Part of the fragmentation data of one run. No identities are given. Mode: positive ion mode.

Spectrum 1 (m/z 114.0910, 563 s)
97.0605 ... 7%
114.0899 ... 100%

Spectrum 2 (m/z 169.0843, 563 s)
169.0854 ... 100%
169.3134 ... 3%

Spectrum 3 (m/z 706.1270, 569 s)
113.1284 ... 13%
117.0924 ... 54%
158.1207 ... 14%
174.1620 ... 13%
175.1307 ... 29%
177.1117 ... 13%
181.1268 ... 12%
223.9384 ... 20%
227.1956 ... 16%
229.1026 ... 12%
267.2317 ... 21%
273.2505 ... 20%
281.2491 ... 100%
282.2584 ... 14%
283.2641 ... 30%
291.2223 ... 13%
310.2195 ... 11%
314.2784 ... 13%
337.3393 ... 13%
447.9646 ... 11%
579.9807 ... 80%
622.0220 ... 21%
664.0763 ... 37%
690.6489 ... 13%
703.5059 ... 16%
703.6024 ... 13%
704.5095 ... 11%
706.1234 ... 25%

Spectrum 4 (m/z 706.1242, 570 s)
101.1030 ... 14%
115.0766 ... 12%
135.1024 ... 15%
141.1664 ... 12%
203.1230 ... 18%
219.2104 ... 16%
223.9411 ... 15%
227.1966 ... 22%
233.1801 ... 16%
241.9434 ... 17%
269.2474 ... 25%
271.2616 ... 19%
280.1683 ... 12%
281.2483 ... 56%
282.2515 ... 12%
283.2626 ... 49%
284.2632 ... 19%
291.2220 ... 13%
292.3024 ... 12%
295.2224 ... 12%
380.9542 ... 12%
447.9630 ... 24%
505.3350 ... 15%
579.9813 ... 100%
580.9892 ... 20%
642.6431 ... 17%
661.4296 ... 18%
664.1134 ... 19%

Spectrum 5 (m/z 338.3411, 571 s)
97.0974 ... 21%
101.0501 ... 15%
121.0990 ... 36%
139.0716 ... 16%
151.1002 ... 20%
171.1327 ... 6%
183.0992 ... 15%
191.1843 ... 16%
195.1025 ... 17%
197.0408 ... 6%
229.2175 ... 15%
279.1682 ... 15%
287.1612 ... 19%
292.1779 ... 11%
319.2943 ... 10%
321.3119 ... 9%
338.3374 ... 100%

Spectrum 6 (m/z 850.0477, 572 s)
87.0436 ... 4%
117.0907 ... 2%
203.1259 ... 3%
227.2040 ... 5%
233.1756 ... 3%
320.9191 ... 3%
355.0670 ... 3%
359.9440 ... 3%
431.9460 ... 3%
451.9506 ... 5%
543.9678 ... 5%
563.9708 ... 3%
655.9633 ... 2%
675.9777 ... 16%
676.9777 ... 3%
807.9991 ... 100%
809.0008 ... 26%
810.0079 ... 5%
850.0468 ... 43%

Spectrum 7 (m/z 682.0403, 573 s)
87.0406 ... 18%
107.0848 ... 13%
116.0825 ... 19%
117.0951 ... 13%
159.1433 ... 11%
185.1532 ... 11%
225.9259 ... 12%
228.2056 ... 12%
233.2319 ... 17%
268.2657 ... 11%
281.2531 ... 11%
307.9715 ... 12%
313.9107 ... 18%
318.9465 ... 13%
333.2366 ... 19%
333.9267 ... 18%
335.9064 ... 13%
342.3438 ... 11%
401.2296 ... 16%
425.9252 ... 21%
429.2554 ... 14%
439.2623 ... 15%
466.9214 ... 14%
597.9426 ... 100%
599.9427 ... 35%
601.4495 ... 11%
639.9886 ... 51%
679.4546 ... 19%

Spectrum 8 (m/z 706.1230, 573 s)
98.0710 ... 24%
101.0981 ... 22%
117.0896 ... 41%
118.0941 ... 18%
139.0769 ... 23%
175.1388 ... 17%
253.2105 ... 25%
267.2321 ... 25%
268.2403 ... 16%
269.2593 ... 38%
279.2418 ... 25%
281.2469 ... 100%
282.2502 ... 19%
282.2804 ... 19%
283.2693 ... 20%
284.2669 ... 36%
285.1907 ... 19%
291.2245 ... 21%
335.1467 ... 20%
349.2447 ... 22%
391.2584 ... 17%
411.3512 ... 23%
579.9885 ... 96%
622.0285 ... 26%
623.5184 ... 17%
664.0805 ... 41%
692.5981 ... 19%
706.1167 ... 25%

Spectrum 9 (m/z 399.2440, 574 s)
101.0958 ... 19%
193.0891 ... 34%
199.0770 ... 25%
299.1689 ... 68%
300.1598 ... 29%
301.0579 ... 6%
355.1960 ... 20%
381.2543 ... 18%
395.8853 ... 16%
397.2641 ... 25%
397.3426 ... 17%
397.4085 ... 17%
399.2480 ... 100%

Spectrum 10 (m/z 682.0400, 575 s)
101.0942 ... 32%
117.0947 ... 24%
159.1382 ... 26%
161.1382 ... 33%
175.1290 ... 36%
205.1529 ... 22%
217.1786 ... 19%
237.2207 ... 21%
255.2421 ... 22%
257.2454 ... 26%
259.9146 ... 25%
260.8984 ... 26%
263.9026 ... 21%
283.2644 ... 23%
313.2692 ... 23%
337.9498 ... 23%
368.9798 ... 21%
425.3118 ... 20%
513.2073 ... 20%
551.3402 ... 26%
580.9517 ... 26%
597.9499 ... 100%
599.9405 ... 72%
609.5085 ... 23%
640.0193 ... 46%
641.0215 ... 34%
679.4570 ... 32%
679.4899 ... 23%

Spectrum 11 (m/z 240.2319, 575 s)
96.0955 ... 17%
99.0433 ... 9%
101.0630 ... 14%
121.1031 ... 19%
141.0908 ... 17%
149.0982 ... 18%
200.1908 ... 15%
200.2150 ... 19%
211.1707 ... 11%
221.1137 ... 18%
240.2347 ... 100%

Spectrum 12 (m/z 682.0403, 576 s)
99.0765 ... 27%
115.0714 ... 22%
165.0843 ... 20%
215.1845 ... 23%
227.7507 ... 16%
228.2003 ... 21%
233.1726 ... 47%
236.9754 ... 16%
241.2186 ... 25%
241.8995 ... 46%
252.1726 ... 33%
282.1418 ... 24%
283.2696 ... 25%
298.9131 ... 19%
327.2370 ... 25%
410.3877 ... 16%
423.3622 ... 19%
424.3146 ... 18%
445.9261 ... 22%
515.3052 ... 17%
597.9616 ... 100%
598.9631 ... 60%
599.9780 ... 20%
639.9826 ... 22%
642.0022 ... 34%
666.6122 ... 17%
679.4698 ... 34%
680.5048 ... 17%

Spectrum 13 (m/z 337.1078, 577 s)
99.0006 ... 40%
115.1093 ... 40%
132.0419 ... 51%
163.1108 ... 39%
165.0912 ... 42%
209.1876 ... 38%
218.1656 ... 40%
219.2061 ... 14%
259.1873 ... 24%
279.1616 ... 8%
308.1096 ... 23%
335.1723 ... 51%
335.2137 ... 28%
337.1073 ... 100%

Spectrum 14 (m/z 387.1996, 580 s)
98.9841 ... 6%
107.0847 ... 21%
135.1159 ... 12%
137.0580 ... 17%
161.0881 ... 11%
169.0453 ... 12%
207.0293 ... 11%
225.0495 ... 18%
227.0267 ... 23%
228.1688 ... 15%
230.8294 ... 11%
241.0878 ... 18%
297.0754 ... 8%
308.1985 ... 16%
341.1864 ... 18%
371.2122 ... 6%
385.1728 ... 15%
385.2627 ... 35%
385.3202 ... 10%
387.1991 ... 100%

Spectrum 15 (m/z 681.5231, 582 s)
162.9654 ... 5%
177.1238 ... 9%
225.1901 ... 8%
241.2164 ... 17%
241.9014 ... 8%
245.8795 ... 8%
253.2279 ... 6%
254.2159 ... 5%
259.9177 ... 5%
284.2708 ... 8%
308.3471 ... 11%
309.1215 ... 8%
309.2776 ... 9%
333.9117 ... 6%
457.2005 ... 9%
513.2574 ... 18%
597.9542 ... 26%
599.9519 ... 14%
625.3782 ... 6%
634.3819 ... 6%
639.9833 ... 15%
640.0308 ... 6%
641.9957 ... 6%
678.5892 ... 9%
679.4664 ... 8%
679.5286 ... 6%
679.5677 ... 7%
681.5286 ... 100%

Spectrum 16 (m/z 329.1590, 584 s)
121.0975 ... 19%
171.0978 ... 21%
215.1287 ... 27%
229.0996 ... 11%
229.1849 ... 29%
268.2677 ... 25%
286.1256 ... 15%
286.9515 ... 18%
311.1964 ... 17%
327.1925 ... 38%
327.2469 ... 36%
329.1577 ... 100%

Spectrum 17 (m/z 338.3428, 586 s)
85.0997 ... 27%
86.0594 ... 14%
125.0939 ... 29%
148.1252 ... 15%
151.1445 ... 19%
179.0931 ... 20%
219.1373 ... 15%
219.2121 ... 5%
226.2077 ... 15%
236.0864 ... 4%
243.2104 ... 20%
277.0753 ... 13%
277.1321 ... 12%
278.1742 ... 13%
281.2149 ... 22%
291.1922 ... 5%
301.2561 ... 16%
321.3063 ... 23%
322.3184 ... 12%
338.3458 ... 100%

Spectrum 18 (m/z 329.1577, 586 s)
115.0754 ... 19%
155.1132 ... 26%
221.1173 ... 21%
311.1890 ... 17%
327.2503 ... 25%
329.1568 ... 100%

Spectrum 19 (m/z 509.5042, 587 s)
81.0707 ... 16%
83.0510 ... 17%
119.0842 ... 13%
128.1536 ... 17%
199.0230 ... 11%
225.2127 ... 11%
225.2341 ... 12%
226.2182 ... 72%
227.2175 ... 13%
244.2328 ... 70%
245.2293 ... 14%
251.1013 ... 12%
254.2457 ... 100%
255.2452 ... 20%
256.2569 ... 12%
265.1961 ... 11%
271.2730 ... 16%
272.2511 ... 30%
280.2607 ... 25%
281.3037 ... 11%
282.1396 ... 11%
282.2802 ... 78%
283.2823 ... 43%
284.2802 ... 12%
299.3038 ... 36%
464.5209 ... 11%
473.3201 ... 12%
509.4976 ... 61%

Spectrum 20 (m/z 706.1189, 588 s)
97.0893 ... 29%
117.0968 ... 27%
124.0835 ... 26%
175.1319 ... 44%
181.1340 ... 22%
214.1241 ... 32%
233.9820 ... 24%
247.1692 ... 20%
255.2374 ... 28%
257.2134 ... 28%
261.1853 ... 21%
275.1299 ... 27%
283.2642 ... 40%
291.2134 ... 22%
301.1667 ... 27%
309.2735 ... 42%
351.1818 ... 24%
447.9653 ... 27%
493.3639 ... 20%
494.9479 ... 24%
561.3862 ... 29%
579.9777 ... 100%
580.9904 ... 35%
622.0237 ... 53%
664.0928 ... 65%
688.7268 ... 22%
690.7049 ... 21%
706.1144 ... 41%

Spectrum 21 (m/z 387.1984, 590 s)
99.1177 ... 13%
100.1130 ... 23%
149.0453 ... 23%
201.1607 ... 12%
212.1035 ... 11%
223.0665 ... 18%
233.9059 ... 15%
255.1134 ... 15%
312.1568 ... 16%
326.0182 ... 17%
327.1761 ... 22%
339.2481 ... 14%
339.4014 ... 23%
341.1977 ... 17%
351.2160 ... 14%
385.1810 ... 18%
385.2515 ... 33%
387.1964 ... 100%

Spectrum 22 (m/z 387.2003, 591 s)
83.0876 ... 20%
99.0438 ... 4%
107.0838 ... 10%
173.0776 ... 12%
173.1182 ... 4%
239.0893 ... 12%
255.1266 ... 8%
283.1245 ... 12%
283.1456 ... 11%
299.0594 ... 12%
312.1552 ... 11%
322.3163 ... 10%
328.1743 ... 9%
331.2650 ... 9%
341.2022 ... 14%
347.1844 ... 9%
351.2589 ... 9%
385.1017 ... 14%
385.2213 ... 34%
385.2535 ... 14%
385.2823 ... 13%
385.3023 ... 16%
387.2003 ... 100%

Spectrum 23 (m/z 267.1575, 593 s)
91.0557 ... 48%
123.0824 ... 100%
149.1300 ... 83%
187.1454 ... 44%
193.0913 ... 49%
228.1869 ... 66%
247.2066 ... 55%
249.1539 ... 98%

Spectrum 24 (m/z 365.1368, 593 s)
84.0793 ... 5%
193.1465 ... 6%
243.1064 ... 5%
244.1070 ... 5%
247.3047 ... 1%
268.0855 ... 4%
305.2747 ... 5%
321.1629 ... 4%
347.3212 ... 5%
363.1767 ... 6%
363.2650 ... 3%
363.2973 ... 6%
365.1380 ... 100%

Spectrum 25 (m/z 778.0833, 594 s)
123.0813 ... 9%
173.1496 ... 8%
206.1641 ... 12%
234.9710 ... 11%
243.9407 ... 10%
246.9242 ... 17%
248.9148 ... 8%
297.2800 ... 8%
297.9321 ... 12%
328.0037 ... 11%
349.3583 ... 12%
357.9436 ... 12%
392.1745 ... 10%
409.9427 ... 9%
410.9257 ... 9%
427.9434 ... 10%
434.9457 ... 8%
477.1858 ... 9%
480.0129 ... 9%
541.9771 ... 12%
561.9802 ... 11%
693.9892 ... 100%
694.9866 ... 10%
696.0105 ... 8%
736.0227 ... 16%
737.0403 ... 9%
775.5491 ... 9%
778.0852 ... 40%

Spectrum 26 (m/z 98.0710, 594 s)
97.0747 ... 17%
98.0698 ... 100%
98.3790 ... 2%

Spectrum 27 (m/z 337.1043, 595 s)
109.0983 ... 9%
132.9889 ... 5%
135.0070 ... 10%
173.0703 ... 9%
215.1426 ... 7%
231.0823 ... 7%
238.1286 ... 8%
278.2946 ... 2%
291.2033 ... 7%
297.0833 ... 10%
308.8972 ... 11%
335.1794 ... 8%
335.2104 ... 5%
337.1053 ... 100%

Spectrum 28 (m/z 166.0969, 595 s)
124.0885 ... 100%
125.0826 ... 85%

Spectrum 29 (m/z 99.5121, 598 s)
83.9928 ... 47%
87.0051 ... 76%
88.0041 ... 100%
92.9449 ... 20%
97.0083 ... 86%

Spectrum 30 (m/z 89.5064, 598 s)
77.9957 ... 5%
86.0063 ... 8%
87.0052 ... 100%
88.0010 ... 6%

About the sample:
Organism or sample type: Homo sapiens
Mass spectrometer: maXis
Preparation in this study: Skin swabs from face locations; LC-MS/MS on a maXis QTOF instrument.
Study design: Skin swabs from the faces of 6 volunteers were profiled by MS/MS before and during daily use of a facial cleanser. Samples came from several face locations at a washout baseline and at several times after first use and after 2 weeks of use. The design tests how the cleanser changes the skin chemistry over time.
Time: day 1, 4 hours after first use
Material: facial skin swab
Treatment: Colgate facial cleanser
Data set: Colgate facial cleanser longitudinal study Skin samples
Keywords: Facial cleanser, skin, temporal
Accession: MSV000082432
